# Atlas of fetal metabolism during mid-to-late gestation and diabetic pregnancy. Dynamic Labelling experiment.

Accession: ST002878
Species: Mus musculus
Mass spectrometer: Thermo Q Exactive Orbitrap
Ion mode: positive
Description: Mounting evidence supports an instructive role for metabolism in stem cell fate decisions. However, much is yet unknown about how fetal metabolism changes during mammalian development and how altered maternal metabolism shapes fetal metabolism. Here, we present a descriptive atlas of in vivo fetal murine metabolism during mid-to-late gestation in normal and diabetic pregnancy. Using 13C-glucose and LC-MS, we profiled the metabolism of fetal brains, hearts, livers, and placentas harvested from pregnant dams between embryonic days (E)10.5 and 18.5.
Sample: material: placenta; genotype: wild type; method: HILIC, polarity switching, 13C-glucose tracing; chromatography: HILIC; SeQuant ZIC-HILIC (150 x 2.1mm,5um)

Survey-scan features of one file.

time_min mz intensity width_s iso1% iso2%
12.52 72.0814 5.6e4 23 - -
12.52 159.0762 5.0e3 201 - -
12.52 200.1642 4.9e3 120 - -
12.52 139.1228 4.8e3 151 - -
12.58 360.0318 1.1e5 13 - -
12.58 366.0398 1.1e5 13 - -
12.58 286.0551 6.1e4 13 - -
12.58 276.0707 5.8e4 13 - -
12.58 388.0215 3.8e4 13 - -
12.58 382.0136 1.8e4 13 - -
12.58 212.0810 1.7e4 113 - -
12.58 577.1271 9.1e3 13 - -
12.58 294.2056 7.1e3 237 - -
12.58 122.0601 6.4e3 227 - -
12.58 152.1069 4.9e3 150 - -
12.58 215.1023 4.6e3 134 - -
12.58 381.8793 4.1e3 143 - -
12.63 144.1129 6.1e4 10 - -
12.63 119.0855 7.7e3 26 - -
12.63 148.0966 6.9e3 305 - -
12.63 420.3179 6.4e3 670 - -
12.63 102.1281 4.8e3 218 - -
12.63 308.0903 4.5e3 26 - -
12.63 96.0448 3.6e3 107 - -
12.63 222.1480 3.5e3 29 - -
12.68 190.1315 4.5e4 16 - -
12.68 400.2218 2.1e4 16 - -
12.68 172.1078 2.0e4 26 - -
12.68 211.1164 1.8e4 20 - -
12.68 391.9596 1.1e4 106 - -
12.68 112.0759 9.3e3 36 - -
12.68 126.1026 9.0e3 29 - -
12.68 195.1378 5.8e3 181 - -
12.68 262.1431 5.0e3 127 - -
12.68 309.1647 3.9e3 47 - -
12.74 189.1251 1.8e4 20 - -
12.74 189.1226 8.2e3 20 - -
12.74 280.9828 6.5e3 176 - -
12.74 189.1466 6.4e3 13 - -
12.74 240.1702 3.9e3 128 - -
12.80 215.1638 5.0e3 165 - -
12.80 314.1782 4.8e3 141 - -
12.80 120.0808 3.8e3 26 - -
12.80 199.0960 3.3e3 40 - -
12.85 112.1176 5.5e3 116 - -
12.85 118.0686 4.1e3 148 - -
12.85 136.1120 3.7e3 36 - -
12.85 240.1223 3.3e3 40 - -
12.85 556.8516 3.2e3 23 - -
12.90 261.1205 1.4e4 120 - -
12.90 334.9101 6.0e3 133 - -
12.90 380.8932 3.7e3 20 - -
12.90 302.9163 3.6e3 67 - -
12.90 168.1017 3.1e3 63 - -
12.96 112.1085 1.2e4 234 - -
12.96 154.1224 5.1e3 288 - -
12.96 246.9212 4.8e3 114 - -
12.96 515.9855 4.5e3 100 - -
12.96 280.9345 3.8e3 40 - -
12.96 153.0658 3.1e3 23 - -
12.96 103.0868 2.8e3 20 - -
13.01 95.0607 1.2e5 60 - -
13.01 132.0766 6.1e4 17 - -
13.01 252.1626 2.2e4 20 - -
13.01 112.1090 9.8e3 108 - -
13.01 118.0820 5.5e3 130 - -
13.01 229.1989 4.1e3 148 - -
13.07 278.9024 1.2e4 150 - -
13.07 115.9642 1.0e4 113 - -
13.07 156.9904 6.4e3 140 - -
13.07 220.1816 3.9e3 43 - -
13.12 120.1020 1.0e5 153 - -
13.12 313.9825 6.7e3 146 - -
13.12 203.0524 4.9e3 111 - -
13.12 89.0714 4.2e3 181 - -
13.12 103.1233 3.9e3 115 - -
13.18 454.8685 5.0e3 97 - -
13.18 88.0398 4.9e3 158 - -
13.18 383.8753 4.1e3 90 - -
13.18 291.1695 3.5e3 43 - -
13.24 318.9381 1.4e4 117 - -
13.24 375.9363 1.2e4 150 - -
13.24 131.1179 3.4e3 20 - -
13.29 209.0685 2.5e4 103 - -
13.29 140.0705 4.8e3 201 - -
13.29 338.8689 3.9e3 63 - -
13.29 317.9332 3.3e3 67 - -
13.35 193.0945 9.5e4 110 10 -
13.35 311.9442 1.9e4 147 - -
13.35 250.9936 4.4e3 111 - -
13.41 257.9671 1.2e4 154 - -
13.41 121.1053 6.5e3 109 - -
13.41 438.8834 4.0e3 54 - -
13.41 305.8984 4.0e3 104 - -
13.41 137.0248 3.0e3 135 - -
13.46 258.2423 3.1e3 27 - -
13.52 233.9671 2.2e4 161 - -
13.52 338.9071 5.8e3 104 - -
13.52 545.9968 5.1e3 107 - -
13.52 243.9360 4.2e3 104 - -
13.52 221.0166 4.0e3 80 - -
13.52 317.9416 3.6e3 53 - -
13.52 144.1381 3.6e3 57 - -
13.52 414.8760 3.1e3 40 - -
13.52 93.0703 3.0e3 37 - -
13.52 98.9845 3.0e3 20 - -
13.52 275.9431 2.8e3 23 - -
13.57 304.8987 1.9e4 157 - -
13.57 382.8757 1.5e4 153 - -
13.57 378.8994 1.1e4 120 - -
13.57 256.9832 1.1e4 193 - -
13.57 322.9095 8.7e3 154 - -
13.57 335.1567 7.4e3 135 - -
13.57 124.9375 5.6e3 150 - -
13.57 171.1203 3.7e3 127 - -
13.57 370.1850 3.7e3 100 - -
13.57 376.8994 3.7e3 74 - -
13.57 288.1434 3.5e3 30 - -
13.57 332.1609 3.5e3 34 - -
13.57 116.1071 3.3e3 77 - -
13.63 213.0940 2.3e4 33 - -
13.63 710.2184 4.0e3 40 - -
13.63 157.9882 3.6e3 23 - -
13.63 172.1693 3.5e3 53 - -
13.63 186.1852 3.0e3 40 - -
13.63 137.0595 2.8e3 20 - -
13.68 81.0452 3.7e3 101 - -
13.74 95.0607 1.1e5 20 - -
13.74 236.0810 4.1e3 98 - -
13.74 171.1016 3.4e3 23 - -
13.79 274.9934 8.4e3 143 - -
13.79 278.2016 4.1e3 47 - -
13.79 240.1223 2.4e3 23 - -
13.85 256.9330 6.4e3 137 - -
13.85 292.0348 4.0e3 40 - -
13.85 114.1278 3.2e3 30 - -
13.91 314.3047 3.3e3 54 - -
13.91 585.9889 3.1e3 50 - -
13.96 140.9589 8.3e3 157 - -
13.96 400.8857 7.9e3 164 - -
13.96 160.9012 6.2e3 138 - -
13.96 364.8649 4.6e3 107 - -
13.96 78.9562 4.3e3 115 - -
13.96 92.0710 4.3e3 124 - -
13.96 663.9655 3.8e3 90 - -
13.96 163.0388 3.7e3 71 - -
14.02 352.9205 2.1e4 143 - -
14.02 202.0682 1.3e4 135 - -
14.02 293.9335 9.7e3 134 - -
14.02 234.0889 4.2e3 77 - -
14.07 198.0007 1.8e4 154 - -
14.07 197.0168 1.3e4 161 - -
14.07 215.0765 8.7e3 184 - -
14.07 179.9901 8.2e3 217 - -
14.07 157.0858 4.7e3 194 - -
14.07 210.1852 3.7e3 61 - -
14.13 95.0607 1.1e5 37 - -
14.13 89.1077 5.3e4 77 - -
14.13 297.9595 1.3e4 150 - -
14.13 174.0007 1.2e4 161 - -
14.13 155.9901 6.6e3 171 - -
14.13 251.9776 4.2e3 70 - -
14.13 259.1685 3.9e3 65 - -
14.19 452.8794 1.5e4 130 - -
14.19 556.8528 3.6e3 17 - -
14.19 117.0911 3.1e3 27 - -
14.19 123.0666 3.1e3 57 - -
14.19 138.0661 3.0e3 30 - -
14.19 105.0701 2.9e3 41 - -
14.19 352.9354 2.5e3 17 - -
14.24 351.9365 1.9e4 147 - -
14.24 242.9068 8.4e3 164 - -
14.24 390.8760 7.1e3 98 - -
14.30 81.0175 9.5e4 208 - -
14.30 274.9435 2.8e4 128 - -
14.30 300.8843 7.7e3 81 - -
14.30 404.8577 7.7e3 124 - -
14.30 164.9203 5.5e3 128 - -
14.30 326.8806 5.2e3 108 - -
14.30 116.0819 3.6e3 17 - -
14.30 155.1177 3.6e3 64 - -
14.30 131.0814 3.3e3 41 - -
14.30 346.8803 3.1e3 24 - -
14.35 374.9024 4.1e4 121 14 -
14.35 438.8404 1.5e4 84 23 -
14.35 273.9594 9.2e3 111 - -
14.35 218.9360 9.0e3 157 - -
14.35 344.8912 7.6e3 54 - -
14.35 710.2180 4.5e3 24 - -
14.35 151.0864 3.2e3 27 - -
14.35 202.8854 3.2e3 34 - -
14.41 109.1014 5.3e4 38 - -
14.41 172.1693 5.0e3 55 - -
14.41 212.1176 3.2e3 34 - -
14.47 159.1683 6.1e3 48 - -
14.47 322.8661 4.1e3 21 - -
14.47 178.9560 3.7e3 45 - -
14.47 185.1534 3.6e3 122 - -
14.47 153.0657 3.4e3 44 - -
14.47 312.8991 3.4e3 31 - -
